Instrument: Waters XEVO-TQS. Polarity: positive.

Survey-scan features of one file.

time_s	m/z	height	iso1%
378	745.541	1.3e8	-
378	655.783	1.3e8	-
378	568.712	1.3e8	-
378	701.687	1.3e8	-
378	447.513	1.3e8	-
378	447.257	1.3e8	-
378	513.395	1.3e8	-
378	831.904	1.3e8	-
378	491.819	1.3e8	-
378	447.321	1.3e8	-
378	447.385	1.3e8	-
378	513.459	1.3e8	-
378	787.858	1.3e8	-
378	833.569	1.3e8	-
378	657.640	1.3e8	-
378	701.751	1.3e8	-
378	699.766	1.3e8	-
378	447.449	1.3e8	-
378	745.605	1.3e8	-
378	789.523	1.3e8	-
378	469.154	1.3e8	-
378	447.193	1.3e8	-
378	789.587	1.3e8	-
378	447.577	1.3e8	-
378	491.114	1.3e8	-
378	447.641	1.3e8	-
378	568.968	1.3e8	-
378	447.769	1.2e8	-
378	745.669	1.2e8	-
378	743.812	1.2e8	-
378	745.733	1.2e8	-
378	701.879	1.2e8	-
378	469.922	1.2e8	-
378	447.705	1.2e8	-
378	491.050	1.2e8	-
378	789.651	1.1e8	-
378	447.128	1.1e8	-
378	746.053	1.1e8	-
378	469.986	1.1e8	-
378	447.064	1.1e8	-
378	745.797	1.1e8	-
378	447.833	1.1e8	-
378	447.000	1.1e8	-
378	789.715	1.1e8	-
380	513.779	1.3e8	-
380	513.587	1.3e8	-
380	513.331	1.3e8	-
380	513.843	1.3e8	-
380	513.523	1.3e8	-
380	513.651	1.3e8	-
380	513.715	1.3e8	-
380	833.633	1.3e8	-
380	513.267	1.2e8	-
380	513.907	1.2e8	-
380	513.203	1.2e8	-
380	831.840	1.2e8	-
380	513.972	1.1e8	-
380	833.761	1.1e8	-
380	491.947	1.1e8	-
380	833.697	1.1e8	-
380	535.420	1.1e8	-
380	535.356	1.1e8	-
384	144.765	1.3e8	-
384	144.893	1.3e8	-
384	144.957	1.3e8	-
384	145.021	1.3e8	-
384	145.085	1.3e8	-
384	167.051	1.3e8	-
384	167.115	1.3e8	-
384	166.923	1.3e8	-
384	167.243	1.3e8	-
384	166.794	1.3e8	-
384	166.987	1.3e8	-
384	166.730	1.2e8	-
384	166.859	1.2e8	-
384	167.307	1.1e8	-
384	166.666	1.1e8	-
386	167.179	1.3e8	-
388	145.277	1.3e8	-
388	145.213	1.3e8	-
388	144.829	1.3e8	-
388	145.149	1.3e8	-
388	144.573	1.3e8	-
388	144.637	1.3e8	-
388	144.701	1.3e8	-
388	147.262	1.2e8	-
388	146.558	1.1e8	-
388	147.326	1.1e8	-
393	358.833	1.3e8	-
393	488.105	1.2e8	-
393	488.041	1.2e8	-
393	487.977	1.2e8	-
393	488.169	1.2e8	-
393	488.361	1.1e8	-
393	487.913	1.1e8	-
393	487.849	1.1e8	-
395	358.897	1.3e8	-
395	488.233	1.1e8	-
395	488.297	1.1e8	-
397	359.282	1.3e8	-
397	359.218	1.3e8	-
397	359.154	1.3e8	-
397	359.089	1.3e8	-
397	359.025	1.3e8	-
397	358.961	1.3e8	-
397	359.410	1.3e8	-
397	359.346	1.3e8	-
397	360.882	1.3e8	-
397	358.769	1.3e8	-
397	358.577	1.3e8	-
397	358.513	1.3e8	-
397	358.705	1.3e8	-
397	358.641	1.3e8	-
399	360.626	1.3e8	-
399	359.666	1.3e8	-
399	360.562	1.3e8	-
399	360.498	1.3e8	-
399	360.434	1.3e8	-
399	655.335	1.3e8	-
399	360.242	1.3e8	-
399	655.271	1.3e8	-
399	655.207	1.3e8	-
399	359.602	1.3e8	-
399	359.538	1.3e8	-
399	360.370	1.3e8	-
399	359.474	1.3e8	-
399	655.399	1.3e8	-
399	360.818	1.3e8	-
399	657.256	1.3e8	-
399	657.192	1.3e8	-
399	657.128	1.3e8	-
399	361.138	1.3e8	-
399	361.202	1.3e8	-
399	361.266	1.3e8	-
399	361.074	1.3e8	-
399	361.331	1.3e8	-
399	361.395	1.3e8	-
399	361.459	1.3e8	-
399	361.523	1.3e8	-
399	361.010	1.3e8	-
399	360.946	1.3e8	-
399	361.587	1.3e8	-
399	361.651	1.3e8	-
399	657.064	1.3e8	-
399	360.690	1.3e8	-
399	656.679	1.3e8	-
399	656.615	1.3e8	-
399	656.551	1.3e8	-
399	656.487	1.3e8	-
399	657.000	1.3e8	-
399	360.754	1.3e8	-
399	656.935	1.3e8	-
399	656.871	1.3e8	-
399	656.808	1.3e8	-
399	656.743	1.3e8	-
399	359.986	1.3e8	-
399	360.050	1.3e8	-
399	655.143	1.3e8	-
399	359.922	1.3e8	-
399	359.794	1.3e8	-
399	359.730	1.3e8	-
399	359.858	1.3e8	-
399	654.887	1.3e8	-
399	360.114	1.3e8	-
399	654.823	1.3e8	-
399	654.695	1.3e8	-
399	654.631	1.3e8	-
399	654.759	1.3e8	-
399	655.079	1.3e8	-
399	655.015	1.3e8	-
399	654.951	1.3e8	-
399	358.449	1.3e8	-
399	654.503	1.3e8	-
399	654.567	1.3e8	-
399	655.591	1.3e8	-
399	657.576	1.3e8	-
399	657.384	1.3e8	-
399	655.655	1.3e8	-
399	656.423	1.3e8	-
399	657.640	1.3e8	-
399	654.439	1.2e8	-
399	655.783	1.2e8	-
399	655.847	1.2e8	-
401	655.527	1.3e8	-
401	655.463	1.3e8	-
401	657.320	1.3e8	-
401	657.512	1.3e8	-
401	655.719	1.3e8	-
401	657.448	1.3e8	-
401	657.704	1.2e8	-
409	144.829	1.3e8	-
409	144.893	1.3e8	-
409	144.957	1.3e8	-
409	145.021	1.3e8	-
409	145.085	1.3e8	-
409	145.149	1.3e8	-
411	144.765	1.3e8	-
411	145.213	1.3e8	-
411	144.701	1.3e8	-
411	144.573	1.3e8	-
411	144.637	1.3e8	-
413	145.277	1.3e8	-
413	145.341	1.3e8	-
417	144.509	1.3e8	-
417	146.750	1.3e8	-
417	146.814	1.3e8	-
417	146.942	1.3e8	-
417	147.006	1.3e8	-
417	147.070	1.3e8	-
417	147.134	1.3e8	-
419	521.847	1.3e8	-
419	521.398	1.3e8	-
419	521.462	1.3e8	-
419	521.526	1.3e8	-
419	521.590	1.3e8	-
419	521.654	1.3e8	-
419	521.334	1.3e8	-
419	565.767	1.3e8	-
419	565.703	1.3e8	-
419	565.319	1.3e8	-
419	565.383	1.3e8	-
419	565.447	1.3e8	-
419	565.511	1.3e8	-
419	565.575	1.3e8	-
419	565.639	1.3e8	-
419	565.831	1.3e8	-
419	543.935	1.3e8	-
419	147.198	1.3e8	-
419	146.878	1.3e8	-
419	543.231	1.3e8	-
419	543.359	1.3e8	-
419	543.423	1.3e8	-
419	543.487	1.3e8	-
419	543.551	1.3e8	-
419	543.615	1.3e8	-
419	543.679	1.3e8	-
419	543.743	1.3e8	-
419	543.807	1.3e8	-
419	543.871	1.3e8	-
419	543.295	1.3e8	-
419	360.434	1.3e8	-
419	521.783	1.3e8	-
419	521.719	1.3e8	-
419	499.502	1.3e8	-
419	521.270	1.3e8	-
419	499.310	1.3e8	-
419	543.167	1.3e8	-
419	499.374	1.3e8	-
419	499.630	1.3e8	-
419	499.438	1.3e8	-
419	499.566	1.3e8	-
419	542.975	1.3e8	-
419	521.206	1.3e8	-
419	543.039	1.3e8	-
419	521.142	1.3e8	-
419	521.911	1.3e8	-
419	499.758	1.3e8	-
419	499.694	1.3e8	-
419	521.078	1.2e8	-
419	521.975	1.2e8	-
419	499.822	1.2e8	-
419	499.886	1.2e8	-
419	499.246	1.2e8	-
419	499.182	1.1e8	-
419	498.990	1.1e8	-
421	804.504	1.3e8	-
421	761.546	1.3e8	-
421	761.610	1.3e8	-
421	761.674	1.3e8	-
421	761.738	1.3e8	-
421	761.482	1.3e8	-
421	761.226	1.3e8	-
421	761.290	1.3e8	-
421	761.418	1.3e8	-
421	761.354	1.3e8	-
421	805.336	1.3e8	-
421	759.818	1.3e8	-
421	759.882	1.3e8	-
421	760.586	1.3e8	-
421	760.650	1.3e8	-
421	760.714	1.3e8	-
421	760.778	1.3e8	-
421	760.842	1.3e8	-
421	760.906	1.3e8	-
421	760.970	1.3e8	-
421	761.034	1.3e8	-
421	761.098	1.3e8	-
421	760.394	1.3e8	-
421	759.946	1.3e8	-
421	760.010	1.3e8	-
421	760.266	1.3e8	-
421	761.162	1.3e8	-
421	847.973	1.3e8	-
421	847.909	1.3e8	-
421	849.318	1.3e8	-
421	849.510	1.3e8	-
421	849.382	1.3e8	-
421	849.702	1.3e8	-
421	849.574	1.3e8	-
421	849.254	1.3e8	-
421	849.446	1.3e8	-
421	805.592	1.3e8	-
421	805.528	1.3e8	-
421	805.464	1.3e8	-
421	805.656	1.3e8	-
421	805.400	1.3e8	-
421	849.638	1.3e8	-
421	805.784	1.3e8	-
421	805.720	1.3e8	-
421	850.086	1.3e8	-
421	803.864	1.3e8	-
421	850.342	1.3e8	-
421	805.848	1.3e8	-
421	850.022	1.3e8	-
421	806.040	1.3e8	-
421	805.912	1.3e8	-
421	850.150	1.3e8	-
421	849.830	1.3e8	-
421	847.845	1.3e8	-
421	850.214	1.3e8	-
421	806.104	1.2e8	-
421	805.976	1.2e8	-
421	806.168	1.1e8	-
421	806.232	1.1e8	-
423	628.766	1.3e8	-
423	628.702	1.3e8	-
423	672.301	1.3e8	-
423	629.278	1.3e8	-
423	629.214	1.3e8	-
423	629.150	1.3e8	-
423	629.086	1.3e8	-
423	627.805	1.3e8	-
423	673.901	1.3e8	-
423	673.709	1.3e8	-
423	673.645	1.3e8	-
423	585.038	1.3e8	-
423	584.910	1.3e8	-
423	584.846	1.3e8	-
423	584.782	1.3e8	-
423	584.718	1.3e8	-
423	584.654	1.3e8	-
423	584.590	1.3e8	-
423	584.974	1.3e8	-
423	673.965	1.3e8	-
423	584.526	1.3e8	-
423	583.950	1.3e8	-
423	583.886	1.3e8	-
423	673.581	1.3e8	-
423	761.994	1.3e8	-
423	584.462	1.3e8	-
423	762.058	1.3e8	-
423	584.398	1.3e8	-
423	584.206	1.3e8	-
423	584.142	1.3e8	-
423	584.078	1.3e8	-
423	147.262	1.3e8	-
423	716.796	1.3e8	-
423	716.860	1.3e8	-
423	716.924	1.3e8	-
423	716.988	1.3e8	-
423	717.052	1.3e8	-
423	717.116	1.3e8	-
423	717.180	1.3e8	-
423	716.732	1.3e8	-
423	716.091	1.3e8	-
423	716.155	1.3e8	-
423	716.219	1.3e8	-
423	716.283	1.3e8	-
423	716.411	1.3e8	-
423	716.475	1.3e8	-
423	716.540	1.3e8	-
423	716.604	1.3e8	-
423	716.347	1.3e8	-
423	629.534	1.3e8	-
423	629.406	1.3e8	-
423	629.342	1.3e8	-
423	717.244	1.3e8	-
423	717.308	1.3e8	-
423	717.372	1.3e8	-
423	717.436	1.3e8	-
423	717.500	1.3e8	-
423	717.564	1.3e8	-
423	717.628	1.3e8	-
423	717.692	1.3e8	-
423	717.820	1.3e8	-
423	716.027	1.3e8	-
423	716.668	1.3e8	-
423	715.963	1.3e8	-
423	715.835	1.3e8	-
423	715.899	1.3e8	-
423	671.789	1.3e8	-
423	761.930	1.3e8	-
423	761.866	1.3e8	-
423	540.222	1.3e8	-
423	761.802	1.3e8	-
423	540.350	1.3e8	-
423	718.140	1.3e8	-
423	583.822	1.3e8	-
423	540.286	1.3e8	-
423	762.122	1.3e8	-
